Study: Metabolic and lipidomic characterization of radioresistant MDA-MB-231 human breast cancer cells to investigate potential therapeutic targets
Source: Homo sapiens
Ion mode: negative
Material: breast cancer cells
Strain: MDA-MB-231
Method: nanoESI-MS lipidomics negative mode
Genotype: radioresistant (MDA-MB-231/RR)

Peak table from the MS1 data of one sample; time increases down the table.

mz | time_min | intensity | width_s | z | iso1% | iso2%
607.8 | 0.90 | 5.8e3 | 8 | - | - | -
748.5 | 0.90 | 5.7e3 | 5 | - | - | -
566.4 | 0.90 | 5.5e3 | 1 | - | - | -
616.0 | 0.90 | 5.5e3 | 8 | - | - | -
591.0 | 0.90 | 3.9e3 | 3 | - | - | -
1064.5 | 0.90 | 3.4e3 | 11 | - | - | -
865.4 | 0.90 | 2.9e3 | 8 | - | - | -
772.7 | 0.90 | 2.6e3 | 2 | - | - | -
549.9 | 0.91 | 3.5e3 | 3 | - | - | -
597.4 | 0.91 | 3.3e3 | 6 | - | - | -
1038.5 | 0.91 | 3.2e3 | 5 | - | - | -
607.5 | 0.91 | 2.9e3 | 1 | - | - | -
626.1 | 0.91 | 2.9e3 | 6 | - | - | -
1064.8 | 0.91 | 2.9e3 | 4 | - | - | -
1085.6 | 0.91 | 2.9e3 | 9 | - | - | -
629.8 | 0.91 | 2.7e3 | 4 | - | - | -
865.5 | 0.91 | 2.6e3 | 9 | - | - | -
508.5 | 0.91 | 2.6e3 | 3 | - | - | -
1088.0 | 0.91 | 2.6e3 | 12 | 1 | 84 | -
557.0 | 0.91 | 5.8e3 | 6 | - | - | -
748.6 | 0.91 | 5.6e3 | 4 | - | - | -
810.1 | 0.91 | 4.1e3 | 16 | - | - | -
605.0 | 0.91 | 3.3e3 | 12 | - | - | -
1064.4 | 0.91 | 3.1e3 | 27 | - | - | -
588.0 | 0.91 | 5.5e3 | 9 | - | - | -
550.0 | 0.91 | 4.2e3 | 4 | - | - | -
590.8 | 0.91 | 3.4e3 | 11 | - | - | -
632.5 | 0.91 | 3.2e3 | 6 | - | - | -
666.2 | 0.91 | 2.8e3 | 4 | - | - | -
551.8 | 0.91 | 2.6e3 | 3 | - | - | -
580.2 | 0.91 | 4.4e3 | 8 | - | - | -
558.0 | 0.91 | 3.8e3 | 2 | - | - | -
1087.5 | 0.91 | 2.8e3 | 14 | - | - | -
566.8 | 0.91 | 5.1e3 | 6 | - | - | -
580.5 | 0.91 | 3.8e3 | 5 | - | - | -
614.7 | 0.91 | 3.2e3 | 2 | - | - | -
1063.4 | 0.91 | 3.1e3 | 11 | - | - | -
635.1 | 0.91 | 3.1e3 | 8 | - | - | -
746.5 | 0.91 | 2.8e3 | 4 | - | - | -
831.0 | 0.91 | 2.8e3 | 3 | - | - | -
718.6 | 0.92 | 5.4e3 | 5 | - | - | -
833.9 | 0.92 | 3.4e3 | 6 | - | - | -
693.6 | 0.92 | 3.3e3 | 1 | - | - | -
579.9 | 0.92 | 3.0e3 | 4 | - | - | -
884.9 | 0.92 | 2.8e3 | 2 | - | - | -
596.5 | 0.92 | 2.7e3 | 1 | - | - | -
634.3 | 0.92 | 2.6e3 | 2 | - | - | -
606.4 | 0.92 | 4.0e3 | 5 | - | - | -
597.8 | 0.92 | 3.2e3 | 1 | - | - | -
1068.8 | 0.92 | 2.7e3 | 3 | - | - | -
783.8 | 0.92 | 3.8e3 | 1 | - | - | -
598.1 | 0.92 | 3.6e3 | 13 | - | - | -
1041.0 | 0.92 | 2.8e3 | 1 | - | - | -
887.6 | 0.93 | 6.1e3 | 7 | - | - | -
863.6 | 0.93 | 5.3e3 | 5 | - | - | -
577.6 | 0.93 | 5.1e3 | 1 | - | - | -
835.8 | 0.93 | 3.5e3 | 1 | - | - | -
617.2 | 0.93 | 3.3e3 | 4 | - | - | -
775.6 | 0.93 | 3.2e3 | 4 | - | - | -
637.4 | 0.93 | 2.7e3 | 8 | - | - | -
1014.4 | 0.93 | 2.7e3 | 6 | - | - | -
719.7 | 0.93 | 2.5e3 | 1 | - | - | -
615.3 | 0.93 | 3.8e3 | 11 | - | - | -
636.0 | 0.93 | 3.1e3 | 3 | - | - | -
722.4 | 0.93 | 2.7e3 | 3 | - | - | -
509.0 | 0.93 | 5.6e3 | 12 | - | - | -
592.1 | 0.93 | 4.8e3 | 6 | - | - | -
576.0 | 0.93 | 4.6e3 | 9 | - | - | -
805.4 | 0.93 | 4.1e3 | 7 | - | - | -
784.3 | 0.93 | 4.1e3 | 7 | - | - | -
540.1 | 0.93 | 3.2e3 | 7 | - | - | -
589.8 | 0.93 | 3.1e3 | 1 | - | - | -
861.6 | 0.93 | 3.0e3 | 2 | - | - | -
641.2 | 0.93 | 2.6e3 | 13 | - | - | -
587.7 | 0.93 | 5.4e3 | 6 | - | - | -
719.6 | 0.93 | 3.7e3 | 4 | - | - | -
774.0 | 0.93 | 3.0e3 | 4 | - | - | -
716.6 | 0.93 | 2.8e3 | 3 | - | - | -
590.5 | 0.93 | 2.7e3 | 2 | - | - | -
838.5 | 0.93 | 2.5e3 | 5 | - | - | -
567.1 | 0.93 | 5.2e3 | 4 | - | - | -
568.2 | 0.93 | 4.5e3 | 4 | - | - | -
809.4 | 0.93 | 4.0e3 | 1 | - | - | -
762.5 | 0.93 | 3.6e3 | 2 | - | - | -
1069.6 | 0.93 | 3.0e3 | 6 | - | - | -
612.0 | 0.94 | 5.9e3 | 10 | - | - | -
630.9 | 0.94 | 4.7e3 | 8 | - | - | -
835.5 | 0.94 | 4.1e3 | 11 | 1 | 56 | -
638.1 | 0.94 | 3.3e3 | 1 | - | - | -
590.3 | 0.94 | 3.1e3 | 1 | - | - | -
634.7 | 0.94 | 2.9e3 | 11 | - | - | -
742.6 | 0.94 | 2.5e3 | 2 | - | - | -
833.6 | 0.94 | 3.2e3 | 7 | - | - | -
1088.3 | 0.94 | 2.9e3 | 5 | - | - | -
886.2 | 0.94 | 2.7e3 | 2 | - | - | -
1043.6 | 0.94 | 2.5e3 | 4 | 1 | 73 | -
1067.6 | 0.94 | 3.5e3 | 6 | - | - | -
597.8 | 0.94 | 3.4e3 | 1 | - | - | -
1066.7 | 0.94 | 3.2e3 | 4 | - | - | -
614.9 | 0.94 | 3.1e3 | 7 | - | - | -
984.6 | 0.94 | 2.9e3 | 2 | - | - | -
749.5 | 0.94 | 2.7e3 | 4 | - | - | -
666.2 | 0.94 | 2.7e3 | 3 | - | - | -
539.1 | 0.94 | 6.3e3 | 8 | - | - | -
721.6 | 0.94 | 2.9e3 | 2 | - | - | -
791.4 | 0.94 | 2.8e3 | 11 | - | - | -
637.0 | 0.94 | 2.7e3 | 2 | - | - | -
578.1 | 0.94 | 6.4e3 | 17 | - | - | -
510.8 | 0.94 | 4.4e3 | 6 | - | - | -
835.8 | 0.94 | 3.6e3 | 1 | - | - | -
1041.4 | 0.94 | 3.2e3 | 11 | 1 | 80 | -
819.0 | 0.94 | 3.2e3 | 4 | - | - | -
776.5 | 0.94 | 2.9e3 | 7 | 1 | 45 | -
630.5 | 0.94 | 2.7e3 | 1 | - | - | -
821.5 | 0.94 | 2.6e3 | 17 | - | - | -
863.6 | 0.95 | 5.3e3 | 5 | - | - | -
613.0 | 0.95 | 5.0e3 | 5 | - | - | -
633.0 | 0.95 | 4.4e3 | 7 | - | - | -
558.0 | 0.95 | 4.2e3 | 5 | - | - | -
551.0 | 0.95 | 3.4e3 | 1 | - | - | -
593.3 | 0.95 | 3.3e3 | 4 | - | - | -
640.1 | 0.95 | 3.3e3 | 7 | - | - | -
577.1 | 0.95 | 3.0e3 | 6 | - | - | -
1068.4 | 0.95 | 2.9e3 | 10 | - | - | -
819.7 | 0.95 | 2.9e3 | 2 | - | - | -
568.2 | 0.95 | 4.8e3 | 4 | - | - | -
773.5 | 0.95 | 3.0e3 | 5 | - | - | -
720.6 | 0.95 | 2.5e3 | 4 | - | - | -
560.4 | 0.95 | 3.9e3 | 1 | - | - | -
580.4 | 0.95 | 3.6e3 | 1 | - | - | -
1062.4 | 0.95 | 3.0e3 | 10 | - | - | -
606.7 | 0.95 | 6.0e3 | 4 | - | - | -
618.0 | 0.95 | 3.3e3 | 13 | - | - | -
1065.1 | 0.95 | 3.2e3 | 5 | - | - | -
883.6 | 0.95 | 3.2e3 | 6 | - | - | -
760.9 | 0.96 | 5.3e3 | 4 | - | - | -
1066.6 | 0.96 | 4.1e3 | 16 | - | - | -
721.5 | 0.96 | 3.4e3 | 3 | - | - | -
808.3 | 0.96 | 5.5e3 | 2 | - | - | -
766.5 | 0.96 | 3.8e3 | 4 | - | - | -
722.5 | 0.96 | 3.8e3 | 4 | - | - | -
534.2 | 0.96 | 3.5e3 | 7 | - | - | -
774.7 | 0.96 | 3.3e3 | 1 | - | - | -
1063.5 | 0.96 | 2.7e3 | 10 | - | - | -
568.6 | 0.96 | 2.7e3 | 2 | - | - | -
764.5 | 0.96 | 2.6e3 | 6 | - | - | -
748.6 | 0.96 | 6.7e3 | 7 | - | - | -
819.5 | 0.96 | 4.7e3 | 5 | 1 | 59 | -
577.6 | 0.96 | 4.7e3 | 4 | - | - | -
598.2 | 0.96 | 3.1e3 | 6 | - | - | -
1061.0 | 0.96 | 3.1e3 | 5 | - | - | -
552.4 | 0.96 | 3.0e3 | 2 | - | - | -
507.1 | 0.96 | 2.6e3 | 5 | - | - | -
659.0 | 0.96 | 2.5e3 | 5 | 1 | 62 | -
550.1 | 0.96 | 4.9e3 | 7 | - | - | -
552.2 | 0.96 | 3.8e3 | 12 | - | - | -
861.6 | 0.96 | 3.0e3 | 4 | - | - | -
789.3 | 0.96 | 6.1e3 | 6 | - | - | -
887.7 | 0.96 | 5.6e3 | 1 | - | - | -
596.2 | 0.96 | 5.4e3 | 7 | - | - | -
613.9 | 0.96 | 4.9e3 | 7 | - | - | -
834.3 | 0.96 | 4.6e3 | 8 | - | - | -
784.0 | 0.96 | 4.4e3 | 7 | - | - | -
1043.3 | 0.96 | 2.5e3 | 2 | - | - | -
759.6 | 0.97 | 6.0e3 | 9 | - | - | -
1040.5 | 0.97 | 3.4e3 | 6 | 1 | 56 | -
577.1 | 0.97 | 3.1e3 | 1 | - | - | -
777.5 | 0.97 | 2.7e3 | 5 | - | - | -
773.5 | 0.97 | 2.6e3 | 5 | - | - | -
1014.4 | 0.97 | 2.5e3 | 4 | 1 | 84 | -
589.8 | 0.97 | 4.1e3 | 1 | - | - | -
844.4 | 0.97 | 2.8e3 | 8 | - | - | -
746.5 | 0.97 | 2.7e3 | 5 | - | - | -
1061.8 | 0.97 | 2.5e3 | 4 | - | - | -
538.1 | 0.97 | 5.2e3 | 7 | - | - | -
616.5 | 0.97 | 4.1e3 | 6 | - | - | -
783.9 | 0.97 | 4.0e3 | 7 | - | - | -
831.5 | 0.97 | 3.4e3 | 13 | - | - | -
626.2 | 0.97 | 2.6e3 | 7 | - | - | -
1039.3 | 0.97 | 2.9e3 | 3 | - | - | -
832.8 | 0.97 | 2.9e3 | 4 | - | - | -
511.6 | 0.97 | 2.8e3 | 2 | - | - | -
831.2 | 0.97 | 2.7e3 | 2 | - | - | -
811.5 | 0.97 | 2.5e3 | 8 | - | - | -
560.3 | 0.97 | 5.5e3 | 13 | - | - | -
749.5 | 0.97 | 3.2e3 | 6 | - | - | -
666.1 | 0.97 | 2.7e3 | 3 | - | - | -
806.3 | 0.98 | 3.8e3 | 11 | - | - | -
533.0 | 0.98 | 3.4e3 | 9 | - | - | -
783.6 | 0.98 | 4.3e3 | 1 | - | - | -
640.0 | 0.98 | 3.3e3 | 6 | - | - | -
643.1 | 0.98 | 2.6e3 | 9 | - | - | -
568.2 | 0.98 | 4.4e3 | 5 | - | - | -
775.5 | 0.98 | 4.2e3 | 4 | - | - | -
578.6 | 0.98 | 3.8e3 | 1 | - | - | -
548.8 | 0.98 | 3.2e3 | 6 | - | - | -
832.2 | 0.98 | 2.9e3 | 6 | - | - | -
1085.2 | 0.98 | 2.6e3 | 1 | - | - | -
616.1 | 0.98 | 5.4e3 | 5 | - | - | -
579.0 | 0.98 | 3.5e3 | 14 | - | - | -
766.6 | 0.98 | 3.0e3 | 4 | - | - | -
760.6 | 0.99 | 6.5e3 | 2 | - | - | -
790.4 | 0.99 | 5.6e3 | 6 | - | - | -
557.0 | 0.99 | 5.2e3 | 6 | - | - | -
595.5 | 0.99 | 3.9e3 | 6 | - | - | -
1065.5 | 0.99 | 3.5e3 | 7 | - | - | -
831.7 | 0.99 | 3.4e3 | 12 | - | - | -
750.5 | 0.99 | 3.3e3 | 3 | - | - | -
1042.6 | 0.99 | 2.8e3 | 5 | - | - | -
758.2 | 0.99 | 4.8e3 | 7 | - | - | -
721.6 | 0.99 | 3.7e3 | 10 | 1 | 73 | -
606.1 | 0.99 | 3.6e3 | 3 | - | - | -
577.1 | 0.99 | 3.1e3 | 4 | - | - | -
762.5 | 0.99 | 3.5e3 | 3 | - | - | -
617.0 | 0.99 | 3.1e3 | 9 | - | - | -
888.6 | 0.99 | 2.8e3 | 4 | 1 | 56 | -
886.3 | 0.99 | 3.9e3 | 1 | - | - | -
719.6 | 0.99 | 3.7e3 | 7 | - | - | -
556.3 | 0.99 | 3.2e3 | 4 | - | - | -
835.2 | 0.99 | 2.5e3 | 1 | - | - | -
873.6 | 0.99 | 2.5e3 | 1 | 1 | 58 | -
805.8 | 0.99 | 3.6e3 | 1 | - | - | -
593.3 | 0.99 | 3.1e3 | 6 | - | - | -
633.5 | 0.99 | 3.0e3 | 3 | - | - | -
510.0 | 0.99 | 3.0e3 | 8 | - | - | -
744.5 | 0.99 | 2.7e3 | 10 | - | - | -
716.6 | 0.99 | 2.6e3 | 3 | - | - | -
539.0 | 1.00 | 6.3e3 | 13 | - | - | -
538.2 | 1.00 | 5.9e3 | 6 | - | - | -
766.5 | 1.00 | 3.7e3 | 4 | - | - | -
581.5 | 1.00 | 3.1e3 | 4 | - | - | -
864.0 | 1.00 | 2.7e3 | 1 | - | - | -
612.7 | 1.00 | 6.1e3 | 14 | - | - | -
718.6 | 1.00 | 6.0e3 | 3 | - | - | -
576.1 | 1.00 | 4.2e3 | 8 | - | - | -
534.4 | 1.00 | 3.3e3 | 1 | - | - | -
582.8 | 1.00 | 6.6e3 | 3 | - | - | -
640.1 | 1.00 | 3.2e3 | 6 | - | - | -
792.4 | 1.00 | 3.2e3 | 17 | - | - | -
569.2 | 1.00 | 3.1e3 | 4 | - | - | -
774.8 | 1.00 | 2.9e3 | 1 | - | - | -
583.6 | 1.00 | 5.3e3 | 6 | - | - | -
568.5 | 1.00 | 4.3e3 | 2 | - | - | -
1065.3 | 1.00 | 3.1e3 | 3 | - | - | -
816.4 | 1.00 | 2.9e3 | 9 | - | - | -
1085.7 | 1.00 | 2.6e3 | 5 | - | - | -
511.3 | 1.00 | 4.5e3 | 4 | - | - | -
1067.3 | 1.00 | 3.3e3 | 7 | - | - | -
808.8 | 1.01 | 5.9e3 | 14 | - | - | -
509.2 | 1.01 | 4.6e3 | 4 | - | - | -
551.2 | 1.01 | 4.3e3 | 5 | - | - | -
1062.5 | 1.01 | 3.1e3 | 3 | - | - | -
634.2 | 1.01 | 2.8e3 | 17 | - | - | -
845.4 | 1.01 | 2.9e3 | 11 | - | - | -
719.8 | 1.01 | 2.8e3 | 2 | - | - | -
744.7 | 1.01 | 2.5e3 | 2 | - | - | -
865.5 | 1.01 | 2.5e3 | 6 | - | - | -
631.1 | 1.01 | 4.1e3 | 6 | - | - | -
1066.7 | 1.01 | 3.6e3 | 6 | 1 | 106 | -
593.1 | 1.01 | 3.3e3 | 7 | - | - | -
1012.6 | 1.01 | 2.6e3 | 3 | 1 | 96 | -
582.4 | 1.01 | 6.4e3 | 7 | - | - | -
758.0 | 1.01 | 4.2e3 | 7 | - | - | -
805.6 | 1.01 | 3.1e3 | 2 | - | - | -
804.5 | 1.01 | 2.6e3 | 9 | - | - | -
536.2 | 1.02 | 6.6e3 | 4 | - | - | -
577.2 | 1.02 | 3.7e3 | 7 | - | - | -
510.4 | 1.02 | 2.7e3 | 2 | - | - | -
636.1 | 1.02 | 2.7e3 | 8 | - | - | -
511.1 | 1.02 | 5.3e3 | 10 | - | - | -
580.1 | 1.02 | 4.9e3 | 6 | - | - | -
863.6 | 1.02 | 3.9e3 | 7 | - | - | -
613.3 | 1.02 | 3.4e3 | 1 | - | - | -
599.7 | 1.02 | 3.4e3 | 5 | - | - | -
641.1 | 1.02 | 2.9e3 | 9 | - | - | -
1038.1 | 1.02 | 2.8e3 | 21 | - | - | -
1041.8 | 1.02 | 2.7e3 | 3 | 1 | 103 | -
808.3 | 1.02 | 6.4e3 | 2 | - | - | -
761.4 | 1.02 | 5.8e3 | 12 | - | - | -
615.8 | 1.02 | 5.6e3 | 3 | - | - | -
1038.6 | 1.02 | 3.5e3 | 11 | - | - | -
593.6 | 1.02 | 3.5e3 | 1 | - | - | -
633.3 | 1.02 | 3.3e3 | 9 | - | - | -
589.3 | 1.02 | 3.2e3 | 7 | - | - | -
791.5 | 1.02 | 2.8e3 | 6 | - | - | -
625.3 | 1.02 | 2.7e3 | 4 | - | - | -
604.8 | 1.02 | 2.7e3 | 15 | - | - | -
776.8 | 1.02 | 2.6e3 | 3 | 1 | 60 | -
789.5 | 1.02 | 6.5e3 | 5 | - | - | -
758.4 | 1.02 | 4.8e3 | 1 | - | - | -
666.3 | 1.02 | 3.0e3 | 1 | - | - | -
831.3 | 1.02 | 3.0e3 | 7 | - | - | -
624.0 | 1.02 | 2.7e3 | 17 | - | - | -
595.1 | 1.02 | 4.7e3 | 6 | - | - | -
590.3 | 1.02 | 4.4e3 | 2 | - | - | -
550.2 | 1.02 | 4.1e3 | 5 | - | - | -
888.7 | 1.02 | 3.8e3 | 4 | - | - | -
776.5 | 1.02 | 2.7e3 | 10 | 1 | 57 | -
512.1 | 1.02 | 2.6e3 | 6 | - | - | -
592.1 | 1.03 | 5.4e3 | 7 | - | - | -
614.5 | 1.03 | 4.4e3 | 5 | - | - | -
600.1 | 1.03 | 3.8e3 | 8 | - | - | -
533.1 | 1.03 | 3.0e3 | 15 | - | - | -
617.1 | 1.03 | 2.7e3 | 2 | - | - | -
606.7 | 1.03 | 5.7e3 | 4 | - | - | -
590.1 | 1.03 | 5.4e3 | 6 | - | - | -
595.1 | 1.03 | 4.5e3 | 7 | - | - | -
761.8 | 1.03 | 4.3e3 | 1 | - | - | -
591.1 | 1.03 | 4.2e3 | 8 | - | - | -
832.3 | 1.03 | 2.8e3 | 6 | - | - | -
557.0 | 1.03 | 5.3e3 | 12 | - | - | -
775.4 | 1.03 | 3.9e3 | 2 | - | - | -
1040.5 | 1.03 | 3.8e3 | 8 | - | - | -
764.6 | 1.03 | 3.5e3 | 6 | - | - | -
833.3 | 1.03 | 3.3e3 | 17 | - | - | -
597.4 | 1.03 | 3.2e3 | 8 | - | - | -
861.6 | 1.03 | 3.1e3 | 4 | - | - | -
1039.8 | 1.03 | 3.0e3 | 12 | - | - | -
641.9 | 1.03 | 2.7e3 | 10 | 1 | 54 | -
667.2 | 1.03 | 2.6e3 | 5 | - | - | -
659.1 | 1.03 | 2.5e3 | 2 | - | - | -
607.9 | 1.03 | 6.3e3 | 5 | - | - | -
819.5 | 1.03 | 3.7e3 | 6 | - | - | -
835.8 | 1.03 | 3.2e3 | 4 | - | - | -
634.2 | 1.03 | 3.0e3 | 8 | - | - | -
1014.8 | 1.03 | 2.8e3 | 1 | - | - | -
813.4 | 1.03 | 2.5e3 | 2 | - | - | -
566.7 | 1.03 | 5.1e3 | 3 | - | - | -
568.5 | 1.03 | 3.5e3 | 1 | - | - | -
1067.0 | 1.03 | 3.3e3 | 10 | 1 | 80 | -
605.8 | 1.03 | 2.7e3 | 7 | - | - | -
567.1 | 1.04 | 4.5e3 | 9 | - | - | -
886.9 | 1.04 | 3.9e3 | 1 | - | - | -
832.9 | 1.04 | 3.3e3 | 3 | - | - | -
1062.3 | 1.04 | 3.0e3 | 6 | - | - | -
745.6 | 1.04 | 2.9e3 | 7 | - | - | -
887.6 | 1.04 | 5.3e3 | 4 | - | - | -
809.9 | 1.04 | 3.9e3 | 16 | - | - | -
540.2 | 1.04 | 3.6e3 | 10 | - | - | -
534.1 | 1.04 | 2.9e3 | 1 | - | - | -
722.7 | 1.04 | 2.8e3 | 1 | - | - | -
1069.4 | 1.04 | 2.7e3 | 9 | 1 | 62 | -
1039.9 | 1.04 | 2.6e3 | 3 | - | - | -
773.7 | 1.04 | 2.6e3 | 2 | - | - | -
749.5 | 1.04 | 3.5e3 | 6 | - | - | -
639.5 | 1.04 | 3.2e3 | 2 | - | - | -
861.6 | 1.04 | 3.0e3 | 2 | - | - | -
1088.3 | 1.04 | 2.7e3 | 8 | - | - | -
624.2 | 1.04 | 2.6e3 | 5 | - | - | -
509.1 | 1.04 | 6.0e3 | 14 | - | - | -
835.5 | 1.04 | 5.4e3 | 8 | - | - | -
693.5 | 1.04 | 2.5e3 | 9 | - | - | -
818.5 | 1.05 | 5.1e3 | 8 | 1 | 72 | -
567.6 | 1.05 | 3.8e3 | 3 | - | - | -
559.8 | 1.05 | 3.7e3 | 2 | - | - | -
1040.5 | 1.05 | 3.1e3 | 11 | - | - | -
577.9 | 1.05 | 5.8e3 | 5 | - | - | -
580.2 | 1.05 | 5.3e3 | 11 | - | - | -
534.0 | 1.05 | 3.8e3 | 3 | - | - | -
599.1 | 1.05 | 2.6e3 | 5 | - | - | -
1066.0 | 1.05 | 4.1e3 | 10 | - | - | -
567.2 | 1.05 | 3.9e3 | 3 | - | - | -
666.2 | 1.05 | 3.0e3 | 8 | - | - | -
1060.6 | 1.05 | 2.9e3 | 7 | 1 | 84 | -
595.5 | 1.05 | 2.8e3 | 1 | - | - | -
642.1 | 1.05 | 2.7e3 | 16 | - | - | -
808.5 | 1.05 | 5.8e3 | 6 | - | - | -
719.5 | 1.05 | 4.4e3 | 7 | - | - | -
834.7 | 1.05 | 4.0e3 | 3 | - | - | -
888.6 | 1.05 | 3.8e3 | 3 | - | - | -
1064.6 | 1.05 | 3.1e3 | 10 | - | - | -
1042.4 | 1.05 | 2.9e3 | 4 | - | - | -
838.4 | 1.05 | 2.6e3 | 4 | - | - | -
816.5 | 1.05 | 2.5e3 | 2 | - | - | -
613.2 | 1.05 | 5.2e3 | 9 | - | - | -
789.8 | 1.05 | 4.8e3 | 4 | - | - | -
588.4 | 1.05 | 4.0e3 | 3 | - | - | -
1067.5 | 1.05 | 3.1e3 | 11 | 1 | 98 | -
549.6 | 1.05 | 2.8e3 | 2 | - | - | -
608.9 | 1.06 | 6.7e3 | 1 | - | - | -
578.1 | 1.06 | 6.5e3 | 17 | - | - | -
790.4 | 1.06 | 5.4e3 | 6 | - | - | -
805.5 | 1.06 | 3.8e3 | 9 | - | - | -
836.5 | 1.06 | 3.7e3 | 8 | 1 | 74 | -
580.5 | 1.06 | 3.6e3 | 2 | - | - | -
639.0 | 1.06 | 2.8e3 | 14 | - | - | -
1087.0 | 1.06 | 2.6e3 | 6 | - | - | -
558.3 | 1.06 | 4.7e3 | 4 | - | - | -
819.4 | 1.06 | 4.1e3 | 3 | - | - | -
722.6 | 1.06 | 3.6e3 | 5 | 1 | 40 | -
577.5 | 1.06 | 3.4e3 | 9 | - | - | -
742.5 | 1.06 | 2.8e3 | 8 | - | - | -
789.2 | 1.06 | 6.7e3 | 11 | - | - | -
887.6 | 1.06 | 5.5e3 | 2 | - | - | -
759.5 | 1.06 | 5.0e3 | 3 | - | - | -
750.6 | 1.06 | 4.2e3 | 6 | - | - | -
784.1 | 1.06 | 3.9e3 | 10 | - | - | -
1066.4 | 1.06 | 3.7e3 | 7 | - | - | -
775.6 | 1.06 | 3.4e3 | 6 | - | - | -
635.0 | 1.06 | 3.1e3 | 8 | - | - | -
